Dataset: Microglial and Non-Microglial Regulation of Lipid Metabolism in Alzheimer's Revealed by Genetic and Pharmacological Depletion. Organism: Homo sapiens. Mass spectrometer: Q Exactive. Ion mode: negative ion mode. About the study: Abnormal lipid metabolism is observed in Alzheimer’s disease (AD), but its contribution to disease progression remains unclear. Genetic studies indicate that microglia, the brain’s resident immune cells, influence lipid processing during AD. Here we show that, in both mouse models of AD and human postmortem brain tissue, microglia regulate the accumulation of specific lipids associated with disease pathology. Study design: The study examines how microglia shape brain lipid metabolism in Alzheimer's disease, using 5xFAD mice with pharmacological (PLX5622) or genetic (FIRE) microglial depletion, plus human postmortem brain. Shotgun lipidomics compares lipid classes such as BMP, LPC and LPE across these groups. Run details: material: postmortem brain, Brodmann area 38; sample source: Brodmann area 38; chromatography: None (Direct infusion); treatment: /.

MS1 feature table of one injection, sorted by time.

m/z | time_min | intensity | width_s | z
834.612 | 0.03 | 3.5e4 | 3 | -
859.654 | 0.03 | 3.3e4 | 5 | -
823.576 | 0.03 | 3.2e4 | 2 | -
860.585 | 0.04 | 6.3e4 | 3 | -
848.629 | 0.04 | 5.6e4 | 5 | 1
773.488 | 0.04 | 5.1e4 | 4 | -
788.768 | 0.04 | 5.0e4 | 2 | -
754.568 | 0.04 | 4.6e4 | 5 | -
846.651 | 0.04 | 4.0e4 | 8 | -
743.535 | 0.04 | 3.8e4 | 6 | -
906.651 | 0.04 | 3.7e4 | 3 | -
880.506 | 0.05 | 6.9e4 | 3 | -
845.602 | 0.05 | 4.7e4 | 6 | -
576.948 | 0.05 | 4.5e4 | 3 | -
759.933 | 0.05 | 4.1e4 | 3 | -
793.550 | 0.06 | 8.8e4 | 3 | -
901.535 | 0.06 | 6.2e4 | 4 | -
592.943 | 0.06 | 4.4e4 | 5 | -
651.401 | 0.06 | 3.6e4 | 5 | -
821.547 | 0.06 | 3.6e4 | 4 | -
701.485 | 0.07 | 8.5e4 | 5 | -
737.437 | 0.09 | 3.5e4 | 4 | -
864.642 | 0.10 | 4.5e4 | 7 | -
618.373 | 0.11 | 7.0e4 | 9 | -
958.783 | 0.11 | 4.7e4 | 8 | -
723.489 | 0.12 | 3.5e4 | 5 | -
688.476 | 0.13 | 8.9e4 | 6 | -
678.397 | 0.13 | 8.7e4 | 8 | -
678.458 | 0.13 | 7.9e4 | 5 | -
577.249 | 0.13 | 7.8e4 | 6 | -
885.585 | 0.13 | 7.0e4 | 4 | -
571.491 | 0.13 | 6.8e4 | 7 | -
605.867 | 0.13 | 6.5e4 | 7 | -
931.628 | 0.13 | 6.2e4 | 9 | -
581.948 | 0.13 | 5.0e4 | 5 | -
752.553 | 0.13 | 4.9e4 | 9 | -
586.308 | 0.13 | 4.6e4 | 4 | -
580.358 | 0.13 | 4.4e4 | 5 | -
851.519 | 0.13 | 4.4e4 | 9 | -
876.661 | 0.13 | 4.3e4 | 5 | -
759.512 | 0.13 | 4.1e4 | 3 | -
780.581 | 0.13 | 4.1e4 | 3 | -
889.664 | 0.13 | 4.0e4 | 8 | -
878.620 | 0.13 | 4.0e4 | 6 | -
761.544 | 0.13 | 3.9e4 | 7 | -
840.525 | 0.13 | 3.7e4 | 8 | -
805.534 | 0.15 | 4.1e4 | 7 | -
745.551 | 0.15 | 3.5e4 | 4 | -
767.512 | 0.17 | 3.2e4 | 6 | -
731.989 | 0.18 | 3.8e4 | 4 | -
682.471 | 0.18 | 2.9e4 | 3 | -
727.368 | 0.19 | 5.0e4 | 13 | -
804.559 | 0.20 | 6.5e4 | 14 | -
817.528 | 0.20 | 5.0e4 | 7 | -
864.642 | 0.20 | 4.5e4 | 3 | -
893.635 | 0.20 | 3.0e4 | 3 | -
762.558 | 0.20 | 2.8e4 | 4 | -
593.867 | 0.21 | 8.4e4 | 7 | -
678.458 | 0.21 | 8.4e4 | 3 | -
823.574 | 0.21 | 8.2e4 | 5 | -
814.588 | 0.21 | 7.6e4 | 7 | -
603.266 | 0.21 | 6.8e4 | 5 | -
759.495 | 0.21 | 6.7e4 | 15 | -
854.489 | 0.21 | 6.0e4 | 4 | -
864.603 | 0.21 | 5.3e4 | 4 | -
629.541 | 0.21 | 5.2e4 | 9 | -
572.210 | 0.21 | 4.5e4 | 5 | -
834.612 | 0.21 | 4.3e4 | 6 | -
710.616 | 0.21 | 3.7e4 | 6 | -
737.437 | 0.22 | 4.7e4 | 6 | -
746.527 | 0.22 | 3.8e4 | 5 | -
773.988 | 0.23 | 7.7e4 | 4 | -
618.373 | 0.23 | 7.6e4 | 9 | -
794.525 | 0.23 | 7.2e4 | 5 | 1
559.467 | 0.23 | 7.1e4 | 3 | -
909.632 | 0.23 | 7.1e4 | 13 | -
724.521 | 0.23 | 6.8e4 | 3 | -
930.662 | 0.23 | 5.3e4 | 5 | -
792.523 | 0.23 | 4.9e4 | 3 | -
563.499 | 0.23 | 4.8e4 | 6 | -
581.867 | 0.23 | 4.6e4 | 5 | -
700.410 | 0.23 | 4.6e4 | 5 | -
643.548 | 0.23 | 4.4e4 | 6 | -
856.503 | 0.24 | 8.4e4 | 5 | -
794.498 | 0.24 | 3.9e4 | 6 | -
687.040 | 0.24 | 3.0e4 | 3 | -
957.780 | 0.25 | 7.1e4 | 7 | -
890.575 | 0.25 | 6.9e4 | 14 | -
766.564 | 0.25 | 5.9e4 | 12 | -
617.364 | 0.25 | 5.8e4 | 5 | -
820.556 | 0.25 | 5.6e4 | 10 | -
687.068 | 0.25 | 5.3e4 | 5 | -
801.557 | 0.25 | 4.9e4 | 6 | -
770.421 | 0.26 | 8.6e4 | 11 | -
868.512 | 0.26 | 8.4e4 | 10 | -
861.633 | 0.26 | 7.6e4 | 5 | -
764.003 | 0.26 | 7.5e4 | 7 | -
906.651 | 0.26 | 7.3e4 | 21 | -
607.883 | 0.26 | 6.3e4 | 7 | -
580.267 | 0.26 | 5.1e4 | 7 | -
878.620 | 0.26 | 4.5e4 | 10 | -
897.577 | 0.26 | 4.5e4 | 17 | -
660.547 | 0.26 | 4.5e4 | 4 | -
888.661 | 0.27 | 7.3e4 | 11 | -
869.602 | 0.28 | 8.7e4 | 4 | -
821.546 | 0.28 | 6.0e4 | 5 | -
792.380 | 0.28 | 5.7e4 | 5 | -
732.493 | 0.28 | 3.2e4 | 5 | -
674.478 | 0.29 | 5.0e4 | 5 | -
824.569 | 0.30 | 8.3e4 | 6 | 1
741.010 | 0.30 | 7.7e4 | 6 | -
861.588 | 0.30 | 7.7e4 | 10 | -
829.571 | 0.30 | 7.4e4 | 21 | -
845.602 | 0.30 | 7.3e4 | 9 | -
858.651 | 0.30 | 7.1e4 | 13 | -
618.875 | 0.30 | 6.9e4 | 5 | -
903.597 | 0.30 | 6.8e4 | 13 | -
581.867 | 0.30 | 6.2e4 | 5 | -
820.541 | 0.30 | 6.1e4 | 4 | -
625.249 | 0.30 | 6.0e4 | 9 | -
607.467 | 0.30 | 5.4e4 | 7 | -
651.401 | 0.30 | 4.9e4 | 8 | -
788.299 | 0.30 | 4.3e4 | 8 | -
893.529 | 0.30 | 8.8e4 | 24 | -
830.584 | 0.30 | 8.5e4 | 10 | -
686.966 | 0.30 | 6.1e4 | 3 | -
851.519 | 0.31 | 4.8e4 | 6 | -
905.510 | 0.31 | 4.5e4 | 7 | -
718.459 | 0.31 | 3.4e4 | 6 | -
745.550 | 0.32 | 3.5e4 | 5 | -
729.008 | 0.33 | 5.3e4 | 8 | -
724.443 | 0.33 | 5.1e4 | 5 | -
678.398 | 0.34 | 8.8e4 | 19 | -
863.603 | 0.34 | 8.5e4 | 9 | 1
734.465 | 0.34 | 7.9e4 | 2 | -
872.666 | 0.34 | 6.3e4 | 7 | -
802.510 | 0.34 | 6.2e4 | 7 | -
849.633 | 0.34 | 6.0e4 | 16 | -
776.528 | 0.34 | 3.7e4 | 8 | -
696.600 | 0.35 | 8.0e4 | 7 | -
773.988 | 0.35 | 7.9e4 | 5 | -
588.488 | 0.35 | 7.7e4 | 6 | -
577.249 | 0.35 | 7.1e4 | 10 | -
824.654 | 0.35 | 6.8e4 | 4 | -
565.533 | 0.35 | 6.1e4 | 6 | -
897.577 | 0.35 | 5.8e4 | 4 | -
630.371 | 0.35 | 4.9e4 | 3 | -
721.515 | 0.35 | 4.6e4 | 5 | -
754.568 | 0.36 | 8.4e4 | 6 | -
783.530 | 0.36 | 8.0e4 | 4 | -
581.948 | 0.36 | 7.6e4 | 5 | 2
848.630 | 0.36 | 6.9e4 | 12 | -
760.543 | 0.36 | 6.1e4 | 6 | -
745.514 | 0.36 | 5.5e4 | 4 | -
804.559 | 0.36 | 5.5e4 | 4 | -
701.485 | 0.37 | 8.6e4 | 9 | -
721.495 | 0.37 | 8.5e4 | 4 | -
820.846 | 0.37 | 6.4e4 | 3 | -
768.539 | 0.37 | 5.7e4 | 4 | -
609.944 | 0.37 | 5.5e4 | 6 | -
767.512 | 0.37 | 2.1e4 | 4 | -
885.586 | 0.37 | 6.9e4 | 4 | -
580.267 | 0.37 | 6.3e4 | 2 | -
756.375 | 0.37 | 6.1e4 | 5 | -
660.547 | 0.37 | 5.6e4 | 5 | -
619.380 | 0.37 | 4.6e4 | 6 | -
597.469 | 0.37 | 4.0e4 | 2 | -
700.410 | 0.37 | 4.0e4 | 5 | -
831.588 | 0.37 | 3.4e4 | 6 | -
581.509 | 0.37 | 2.6e4 | 3 | -
761.546 | 0.38 | 5.8e4 | 6 | -
574.309 | 0.38 | 5.3e4 | 7 | -
591.223 | 0.38 | 2.3e4 | 4 | -
766.389 | 0.41 | 2.7e4 | 3 | -
743.480 | 0.42 | 6.4e4 | 15 | -
580.358 | 0.42 | 6.3e4 | 3 | -
753.556 | 0.42 | 5.3e4 | 6 | -
563.499 | 0.42 | 4.5e4 | 4 | -
605.867 | 0.43 | 8.4e4 | 4 | -
753.012 | 0.43 | 7.9e4 | 7 | -
592.358 | 0.43 | 7.5e4 | 3 | -
766.508 | 0.43 | 6.3e4 | 7 | -
896.557 | 0.43 | 5.0e4 | 15 | -
858.651 | 0.44 | 5.2e4 | 16 | -
581.366 | 0.44 | 8.5e4 | 7 | -
593.868 | 0.44 | 8.4e4 | 6 | -
878.489 | 0.44 | 8.1e4 | 9 | -
901.536 | 0.44 | 7.5e4 | 6 | -
888.660 | 0.44 | 6.8e4 | 5 | -
851.519 | 0.44 | 6.0e4 | 7 | -
982.834 | 0.44 | 4.7e4 | 4 | -
774.494 | 0.44 | 4.7e4 | 7 | -
558.277 | 0.44 | 4.6e4 | 6 | -
788.778 | 0.44 | 4.3e4 | 9 | -
618.373 | 0.46 | 5.5e4 | 7 | -
926.924 | 0.46 | 4.6e4 | 7 | -
721.515 | 0.46 | 4.1e4 | 3 | -
559.947 | 0.48 | 5.8e4 | 9 | -
594.875 | 0.49 | 7.2e4 | 7 | -
618.875 | 0.49 | 4.5e4 | 8 | -
665.564 | 0.49 | 3.7e4 | 6 | -
730.495 | 0.50 | 8.1e4 | 4 | -
931.629 | 0.50 | 7.5e4 | 22 | -
864.603 | 0.50 | 7.4e4 | 4 | -
651.401 | 0.50 | 6.0e4 | 6 | -
958.783 | 0.50 | 5.5e4 | 18 | -
732.475 | 0.50 | 5.4e4 | 5 | -
682.440 | 0.50 | 4.6e4 | 13 | -
558.195 | 0.50 | 4.6e4 | 9 | -
902.540 | 0.50 | 3.5e4 | 6 | -
854.489 | 0.51 | 8.2e4 | 10 | -
890.575 | 0.51 | 7.6e4 | 27 | -
582.278 | 0.51 | 7.4e4 | 10 | -
788.298 | 0.51 | 6.8e4 | 10 | -
567.530 | 0.51 | 6.0e4 | 11 | -
559.467 | 0.51 | 6.0e4 | 6 | -
574.310 | 0.51 | 6.0e4 | 5 | -
680.568 | 0.51 | 5.9e4 | 18 | -
950.529 | 0.51 | 4.2e4 | 3 | -
629.485 | 0.51 | 3.5e4 | 5 | -
842.498 | 0.52 | 8.7e4 | 23 | -
556.311 | 0.52 | 8.5e4 | 9 | -
908.528 | 0.52 | 7.2e4 | 5 | -
673.388 | 0.52 | 6.8e4 | 3 | -
757.514 | 0.52 | 6.7e4 | 2 | -
943.796 | 0.52 | 6.6e4 | 10 | -
872.564 | 0.52 | 6.2e4 | 10 | -
724.444 | 0.52 | 4.0e4 | 7 | -
750.475 | 0.52 | 3.6e4 | 7 | -
798.558 | 0.53 | 8.4e4 | 5 | -
743.480 | 0.53 | 6.5e4 | 4 | -
780.581 | 0.53 | 6.2e4 | 8 | -
580.267 | 0.53 | 6.0e4 | 14 | -
583.452 | 0.53 | 5.9e4 | 3 | -
804.531 | 0.54 | 8.5e4 | 11 | -
820.556 | 0.54 | 7.9e4 | 5 | -
617.365 | 0.54 | 6.2e4 | 9 | -
664.342 | 0.54 | 6.1e4 | 7 | -
723.450 | 0.54 | 6.0e4 | 6 | -
858.463 | 0.54 | 5.6e4 | 5 | -
600.526 | 0.54 | 5.5e4 | 6 | -
701.989 | 0.55 | 8.0e4 | 5 | -
872.529 | 0.55 | 8.0e4 | 38 | -
773.487 | 0.55 | 7.0e4 | 6 | -
576.948 | 0.55 | 6.4e4 | 6 | -
872.667 | 0.55 | 5.6e4 | 4 | -
609.944 | 0.55 | 5.4e4 | 4 | -
843.530 | 0.56 | 8.9e4 | 6 | -
715.499 | 0.56 | 7.8e4 | 12 | -
820.541 | 0.56 | 6.5e4 | 15 | -
586.225 | 0.56 | 6.5e4 | 6 | -
823.575 | 0.56 | 6.2e4 | 12 | -
665.570 | 0.56 | 5.8e4 | 3 | -
960.926 | 0.56 | 5.4e4 | 9 | -
792.522 | 0.56 | 4.3e4 | 5 | -
580.358 | 0.57 | 4.4e4 | 4 | -
759.495 | 0.58 | 5.9e4 | 25 | -
844.530 | 0.58 | 4.1e4 | 3 | -
672.454 | 0.58 | 3.3e4 | 6 | -
684.535 | 0.59 | 7.1e4 | 10 | -
608.280 | 0.59 | 6.3e4 | 2 | -
712.434 | 0.59 | 5.5e4 | 6 | -
921.842 | 0.59 | 4.9e4 | 5 | -
572.210 | 0.59 | 4.9e4 | 12 | -
815.592 | 0.59 | 4.0e4 | 6 | -
745.514 | 0.60 | 4.1e4 | 3 | -
885.586 | 0.62 | 8.8e4 | 6 | -
871.617 | 0.62 | 7.2e4 | 10 | -
605.867 | 0.62 | 7.1e4 | 6 | -
760.542 | 0.62 | 6.9e4 | 6 | -
581.948 | 0.62 | 6.7e4 | 3 | -
597.469 | 0.62 | 5.2e4 | 10 | -
622.481 | 0.62 | 4.1e4 | 4 | -
764.004 | 0.64 | 8.0e4 | 4 | -
579.272 | 0.64 | 7.5e4 | 3 | -
559.947 | 0.64 | 4.9e4 | 5 | -
592.860 | 0.64 | 4.8e4 | 5 | -
688.386 | 0.64 | 4.7e4 | 2 | -
603.266 | 0.64 | 4.3e4 | 7 | -
818.497 | 0.64 | 3.9e4 | 5 | -
794.499 | 0.64 | 3.4e4 | 3 | -
709.364 | 0.67 | 8.5e4 | 36 | -
723.510 | 0.67 | 6.8e4 | 10 | -
846.632 | 0.68 | 7.4e4 | 8 | -
766.564 | 0.68 | 7.0e4 | 13 | -
745.551 | 0.68 | 7.0e4 | 12 | -
771.388 | 0.68 | 5.8e4 | 7 | -
723.489 | 0.68 | 5.5e4 | 18 | -
745.514 | 0.68 | 5.4e4 | 10 | -
855.586 | 0.68 | 3.9e4 | 5 | -
585.483 | 0.70 | 7.6e4 | 36 | -
724.443 | 0.70 | 3.6e4 | 3 | -
618.373 | 0.71 | 7.9e4 | 7 | -
851.519 | 0.71 | 4.7e4 | 6 | -
681.467 | 0.72 | 5.8e4 | 5 | -
820.556 | 0.72 | 5.2e4 | 7 | -
678.467 | 0.72 | 4.2e4 | 5 | -
600.526 | 0.72 | 3.9e4 | 3 | -
577.250 | 0.72 | 3.4e4 | 8 | -
974.822 | 0.73 | 6.2e4 | 9 | -
700.410 | 0.73 | 5.8e4 | 9 | -
988.831 | 0.73 | 5.5e4 | 3 | -
723.450 | 0.73 | 4.7e4 | 3 | -
823.560 | 0.74 | 7.5e4 | 13 | -
756.375 | 0.74 | 4.6e4 | 12 | -
772.479 | 0.74 | 4.1e4 | 4 | -
817.529 | 0.74 | 4.0e4 | 5 | -
871.617 | 0.75 | 6.6e4 | 7 | -
826.933 | 0.75 | 6.5e4 | 3 | -
773.487 | 0.75 | 6.0e4 | 12 | -
617.365 | 0.75 | 5.7e4 | 4 | -
551.184 | 0.75 | 5.5e4 | 7 | -
870.468 | 0.75 | 5.4e4 | 4 | -
887.839 | 0.75 | 5.3e4 | 5 | -
896.557 | 0.75 | 5.0e4 | 4 | -
729.556 | 0.76 | 7.6e4 | 10 | -
769.528 | 0.76 | 7.5e4 | 10 | -
702.490 | 0.76 | 7.1e4 | 4 | -
660.547 | 0.76 | 6.9e4 | 5 | -
605.867 | 0.76 | 6.8e4 | 4 | -
802.510 | 0.76 | 6.7e4 | 13 | -
826.509 | 0.76 | 6.3e4 | 6 | -
571.491 | 0.76 | 5.0e4 | 13 | -
805.534 | 0.76 | 4.9e4 | 8 | -
603.317 | 0.77 | 8.9e4 | 26 | -
753.556 | 0.77 | 8.2e4 | 8 | -
743.536 | 0.77 | 7.9e4 | 6 | -
943.797 | 0.77 | 5.5e4 | 10 | -
909.634 | 0.78 | 7.8e4 | 11 | -
580.358 | 0.78 | 6.4e4 | 3 | -
827.673 | 0.78 | 5.9e4 | 7 | -
858.651 | 0.78 | 5.8e4 | 10 | -
854.490 | 0.78 | 5.6e4 | 8 | -
609.944 | 0.78 | 4.8e4 | 5 | -
860.584 | 0.79 | 8.6e4 | 23 | -
906.651 | 0.79 | 8.6e4 | 12 | -
647.611 | 0.79 | 7.7e4 | 4 | -
773.988 | 0.79 | 7.5e4 | 9 | -
559.948 | 0.79 | 6.9e4 | 3 | -
732.475 | 0.79 | 5.7e4 | 7 | -
724.521 | 0.79 | 5.5e4 | 6 | -
797.509 | 0.79 | 5.2e4 | 5 | -
746.527 | 0.80 | 4.3e4 | 7 | -
845.602 | 0.81 | 8.3e4 | 17 | -
799.527 | 0.81 | 6.6e4 | 5 | -
843.530 | 0.81 | 6.3e4 | 7 | -
701.989 | 0.81 | 5.2e4 | 10 | -
607.467 | 0.81 | 4.0e4 | 12 | -
824.570 | 0.82 | 8.4e4 | 35 | -
901.536 | 0.82 | 8.2e4 | 12 | -
850.514 | 0.82 | 7.1e4 | 12 | -
930.662 | 0.82 | 6.9e4 | 10 | -
565.342 | 0.82 | 6.4e4 | 22 | -
727.368 | 0.82 | 4.8e4 | 5 | -
783.494 | 0.82 | 4.3e4 | 7 | -
582.449 | 0.84 | 6.1e4 | 4 | -
760.941 | 0.84 | 5.5e4 | 3 | -
826.933 | 0.84 | 5.5e4 | 3 | -
780.573 | 0.84 | 3.3e4 | 5 | -
722.463 | 0.85 | 8.6e4 | 9 | -
593.365 | 0.85 | 8.2e4 | 4 | 2
551.184 | 0.85 | 7.9e4 | 4 | -
593.231 | 0.85 | 7.2e4 | 4 | -
604.358 | 0.85 | 6.7e4 | 7 | -
870.467 | 0.85 | 6.3e4 | 6 | -
905.509 | 0.85 | 5.9e4 | 2 | -
885.587 | 0.85 | 8.8e4 | 13 | -
824.654 | 0.85 | 8.7e4 | 14 | -
760.542 | 0.85 | 7.3e4 | 4 | -
858.462 | 0.85 | 7.3e4 | 5 | -
957.780 | 0.85 | 6.9e4 | 19 | -
702.490 | 0.85 | 6.5e4 | 6 | -
879.492 | 0.85 | 5.7e4 | 10 | -
819.484 | 0.85 | 5.0e4 | 11 | -
698.506 | 0.85 | 4.9e4 | 5 | -
618.875 | 0.85 | 4.6e4 | 5 | -
723.450 | 0.86 | 6.1e4 | 5 | -
665.563 | 0.86 | 4.3e4 | 14 | -
574.309 | 0.87 | 6.3e4 | 15 | -
820.540 | 0.87 | 6.2e4 | 11 | -
887.470 | 0.88 | 7.7e4 | 2 | -
752.543 | 0.88 | 5.7e4 | 2 | -
855.494 | 0.89 | 7.2e4 | 11 | -
734.464 | 0.89 | 6.6e4 | 13 | -
974.822 | 0.89 | 4.5e4 | 6 | -
936.929 | 0.89 | 4.3e4 | 7 | -
580.358 | 0.90 | 7.2e4 | 5 | -
581.867 | 0.90 | 4.5e4 | 4 | -
762.514 | 0.91 | 8.6e4 | 4 | -
700.981 | 0.91 | 8.3e4 | 4 | -
674.478 | 0.91 | 5.2e4 | 3 | -
581.509 | 0.91 | 4.0e4 | 5 | -
753.011 | 0.92 | 5.8e4 | 10 | -
880.600 | 0.92 | 5.8e4 | 5 | -
600.526 | 0.92 | 4.5e4 | 4 | -
699.490 | 0.92 | 6.8e4 | 13 | -
770.563 | 0.92 | 5.7e4 | 4 | -
804.560 | 0.93 | 8.0e4 | 12 | -
659.379 | 0.93 | 6.1e4 | 5 | -
721.515 | 0.93 | 5.1e4 | 3 | -
